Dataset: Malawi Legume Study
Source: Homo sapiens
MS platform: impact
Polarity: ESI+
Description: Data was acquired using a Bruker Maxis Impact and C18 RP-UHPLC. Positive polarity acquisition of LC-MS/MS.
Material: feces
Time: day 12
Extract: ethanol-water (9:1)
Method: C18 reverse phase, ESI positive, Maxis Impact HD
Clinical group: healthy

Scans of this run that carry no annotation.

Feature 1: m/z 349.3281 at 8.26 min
95.0626 7
121.0811 8
122.0840 7
123.0947 6
136.0992 8
149.1060 9
164.9345 5
180.9977 7
199.0213 7
219.1841 9
226.9494 6
264.9353 6
277.9086 6
291.1621 7
331.3185 70
332.3287 20
334.3319 11
347.1729 7
349.3316 100

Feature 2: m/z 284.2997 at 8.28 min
80.9477 10
83.0869 18
84.0824 11
94.0757 6
95.0882 10
116.0706 6
122.9439 9
123.1196 8
137.1008 5
154.1315 7
158.9645 6
179.0654 10
205.0862 8
214.1024 6
216.9171 6
217.1285 9
218.9277 7
243.1315 8
249.0151 5
258.2530 9
266.2919 7
282.2251 6
282.2846 5
284.2983 100

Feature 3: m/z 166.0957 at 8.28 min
81.0461 4
83.0631 6
84.0437 9
107.0268 3
107.0627 4
123.0831 3
124.0664 2
124.0897 100
125.0911 18
146.0981 3
148.0869 5
149.0834 4
150.0673 3
151.0187 3

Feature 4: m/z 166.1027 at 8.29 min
80.9366 2
83.0593 4
84.0458 9
85.0406 5
107.0643 7
122.0275 3
123.0933 4
124.0892 91
125.0726 3
125.1076 4
139.0964 3
148.0878 14
150.0756 3
166.1021 100

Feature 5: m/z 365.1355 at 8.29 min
90.9781 14
125.0428 12
158.9657 9
171.0668 7
184.8859 4
226.9770 8
252.8277 5
280.3019 5
294.9572 5
306.1993 6
307.1586 5
317.8863 4
320.8730 6
326.9226 6
365.1405 100

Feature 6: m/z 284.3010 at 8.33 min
83.0822 5
97.1047 4
111.0818 4
116.9635 4
154.0701 4
159.1010 3
195.1784 3
206.2044 2
216.9314 7
218.9181 3
227.1232 3
230.9019 5
251.2025 4
268.1610 3
279.9103 4
284.2985 100

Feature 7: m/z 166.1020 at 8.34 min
81.0462 5
81.0685 3
84.0445 7
96.0834 2
107.0623 6
110.0865 3
124.0901 97
125.0805 9
126.0765 2
138.1040 3
149.0947 3
151.0100 5
166.1028 100

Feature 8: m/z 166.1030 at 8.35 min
81.0429 5
84.0457 6
85.0407 3
120.0858 3
121.0809 2
123.0446 3
123.0923 3
124.0625 4
124.0886 90
125.0892 12
126.0842 3
127.0569 3
148.0885 4
149.0869 5
151.0238 3
166.1015 100

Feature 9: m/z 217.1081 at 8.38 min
80.9495 16
90.9791 24
135.0890 8
158.9644 7
175.0988 9
176.1025 9
199.0499 6
217.1081 100

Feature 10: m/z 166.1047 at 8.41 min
80.9094 1
81.0450 2
82.0316 1
83.0634 7
84.0462 6
107.0630 1
108.0659 1
111.0721 1
113.1264 2
120.0544 1
123.0971 1
124.0894 60
125.0809 9
126.0802 1
142.8616 2
148.0894 10
149.0876 1
150.0660 1
151.0212 1
166.1015 100

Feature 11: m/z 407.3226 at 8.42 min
80.9465 3
90.9770 3
128.9525 4
133.0879 3
151.0959 4
152.0127 3
173.9960 2
180.0732 3
205.8858 4
211.0464 3
221.9188 3
238.2607 4
238.9136 3
238.9554 3
239.0636 3
241.0573 4
252.8835 3
267.1363 3
270.9795 3
309.8816 3
327.1775 2
327.2596 4
333.2878 2
337.0599 5
337.1101 3
337.2473 3
361.3391 2
387.1432 3
389.3678 3
400.8256 3
404.4991 2
405.1751 10
405.2324 4
407.3225 100

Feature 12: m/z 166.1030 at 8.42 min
84.0455 2
121.0644 2
124.0463 2
124.0895 100
125.0720 9
148.0831 2
149.0849 1
151.0155 6
166.1020 91

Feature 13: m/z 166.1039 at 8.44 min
83.0616 3
97.0801 2
97.0926 5
107.0645 11
108.0857 3
124.0893 69
125.0855 8
148.0910 14
149.0604 3
149.0875 2
159.9418 3
166.1005 100

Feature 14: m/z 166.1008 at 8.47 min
80.9478 3
81.0417 3
83.0640 3
107.0605 6
121.0757 3
124.0881 100
125.0723 21
148.0882 10
150.0660 2
166.0995 97

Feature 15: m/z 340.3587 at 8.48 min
80.9501 7
88.0744 2
95.0830 4
135.0005 3
135.0643 3
158.9660 2
163.1134 3
170.9841 3
190.9651 3
195.1028 2
200.9767 3
204.9906 2
223.1343 3
226.9526 2
293.2641 3
295.0792 3
303.3098 2
338.1100 24
338.1635 2
338.1889 2
338.2721 3
338.8284 3
340.3619 100

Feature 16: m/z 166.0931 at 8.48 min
83.0619 7
84.0455 6
85.0404 5
107.0634 10
108.9993 2
124.0872 100
125.0796 7
126.0675 3
137.0986 3
139.0522 4
145.9651 4
148.0862 7
150.0659 3

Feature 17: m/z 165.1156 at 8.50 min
82.0670 7
84.0287 6
107.0592 5
119.9764 8
121.0839 7
122.0958 6
124.0884 100
125.0731 5
125.0920 5
126.0654 5
132.0679 6
148.0871 27

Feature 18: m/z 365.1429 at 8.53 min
83.0880 30
90.9739 43
123.0969 36
158.9604 100
162.9999 31
184.8890 81
185.8784 27
223.0616 27
226.9506 81
227.9400 30
237.1092 31
252.8721 58
267.1718 30
290.1281 37
293.1418 31
305.2945 48
321.8712 46
345.3299 66
363.1547 34
363.3412 91

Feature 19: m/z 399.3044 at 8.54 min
90.9777 6
147.0065 4
149.9488 4
184.8908 9
198.0861 8
232.1130 5
262.8624 4
266.9000 5
269.1764 9
284.8129 7
302.8311 5
304.8007 4
308.2871 6
343.1492 5
352.1306 6
377.9979 5
381.3389 6
385.1859 5
397.2140 10
397.2591 4
397.2972 11
397.4124 6
399.3075 100

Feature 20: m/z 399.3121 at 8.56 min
80.9487 6
82.9461 6
101.0574 5
121.1060 5
125.0174 5
149.0998 4
184.8689 4
184.8853 7
189.0129 3
194.0830 7
206.8938 3
233.0167 4
249.8730 4
273.0495 6
276.3202 5
284.8234 4
296.2760 4
302.8300 4
316.9506 4
331.9606 3
383.3116 4
397.0978 5
397.1494 5
397.1809 4
397.2243 5
397.2840 5
399.3076 100

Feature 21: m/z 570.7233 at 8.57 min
81.0298 9
87.0420 9
90.9814 10
117.0750 9
117.0914 18
118.0929 8
124.0473 10
129.8364 10
134.0611 10
140.9551 8
164.0104 9
168.0368 18
169.0226 9
175.1302 9
186.1263 16
195.0894 8
195.1492 10
203.0553 10
207.0459 11
230.9777 11
242.8536 11
247.8298 16
249.9168 8
262.8947 9
295.8902 10
311.1499 10
313.2071 15
337.1048 13
358.0643 10
389.7755 13
527.9602 9
568.4015 17
568.4492 14
568.5152 10
568.5871 16
570.7178 100

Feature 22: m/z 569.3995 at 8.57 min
115.0852 31
117.0916 100
140.0610 26
158.9568 31
176.0896 28
184.8875 57
201.1150 30
221.1345 36
226.9525 42
235.9579 31
247.8244 43
253.9334 32
264.2636 31
273.1886 26
283.2694 49
284.8207 50
295.8878 27
316.2339 30
319.1601 28
327.3365 35
333.1260 27
346.7839 26
362.9240 40
363.8533 40
389.0070 26
430.8542 28
455.1653 32
464.2790 31
556.5470 28
566.5673 44
566.6408 38
567.3104 49

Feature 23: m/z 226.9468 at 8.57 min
90.9762 100
150.1372 7
153.0515 7
158.9660 11
167.1227 8
184.9826 5
186.9773 7

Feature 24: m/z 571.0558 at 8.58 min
81.0281 15
117.0896 13
184.8924 17
186.1315 22
213.0611 9
216.9253 10
218.9981 11
226.9572 10
233.1891 11
246.7948 10
259.8524 11
291.2117 11
291.2481 10
302.2064 10
303.1602 10
323.9767 10
332.8441 9
336.9198 10
389.2616 10
404.9236 10
429.3003 15
482.7767 11
530.4596 13
568.5511 12
569.0568 14
569.2601 11
569.4150 9
571.0545 100

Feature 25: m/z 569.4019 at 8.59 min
81.0180 46
117.0953 87
128.9578 48
133.0920 46
148.0078 46
158.9584 48
168.0431 44
173.1166 46
174.0838 52
175.1319 69
184.8900 87
186.1216 74
201.1774 72
211.0883 46
226.9535 80
247.8331 70
256.0416 48
284.8104 74
291.1570 70
292.2110 50
297.2861 48
298.3459 59
307.1331 61
310.3169 100
311.1793 61
311.2967 63
389.9062 46
424.6536 50
484.8848 61
518.4936 44
520.8218 44
531.4444 43

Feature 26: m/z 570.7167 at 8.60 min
81.0326 11
98.1085 6
117.0917 12
175.1348 10
186.1252 7
205.1555 6
215.1448 19
226.9473 9
230.0063 5
233.0267 5
244.1634 8
248.1311 6
267.1815 8
310.9655 5
313.1950 8
346.7871 6
351.2399 6
403.0975 5
487.3265 7
495.3106 6
555.5467 5
568.3689 6
568.4076 5
570.7185 100

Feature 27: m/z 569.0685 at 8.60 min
81.0314 49
99.0430 25
117.0935 100
135.0982 27
152.0055 26
157.0935 33
175.1273 50
175.1419 56
233.1746 33
235.1602 27
244.1689 50
269.1694 39
282.2806 57
295.9001 34
311.3338 39
338.1097 37
371.2499 45
386.8226 26
389.7929 32
404.7471 36
409.7679 25
447.2986 33
530.7416 26
543.2676 31
563.7264 29
566.5823 31
567.2507 32

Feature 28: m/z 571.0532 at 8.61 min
117.0952 7
175.1328 5
186.1285 6
200.9548 6
206.1364 4
228.8290 7
233.1805 4
255.1594 6
287.1912 5
291.2220 8
300.2978 6
312.3250 4
331.2136 7
336.9297 5
352.7988 4
360.2587 4
370.8500 5
389.2551 6
440.7115 4
458.8738 4
511.2580 4
526.8336 5
535.0013 4
563.3652 4
568.5621 10
571.0562 100

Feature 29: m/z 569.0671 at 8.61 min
81.0263 68
99.0790 62
117.0926 100
175.1358 80
184.8850 39
186.1258 78
190.8975 39
215.1583 53
226.8688 39
226.9586 73
228.8145 46
233.1784 82
244.1672 56
255.7505 44
302.2242 51
310.3086 41
311.2886 41
311.3105 37
380.7561 48
404.9788 37
407.3100 38
567.3682 68

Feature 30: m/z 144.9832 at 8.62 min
85.0408 5
102.0647 2
104.0432 5
121.9666 100
123.9659 5
128.0299 1
131.9603 18
132.9603 2
144.9826 24
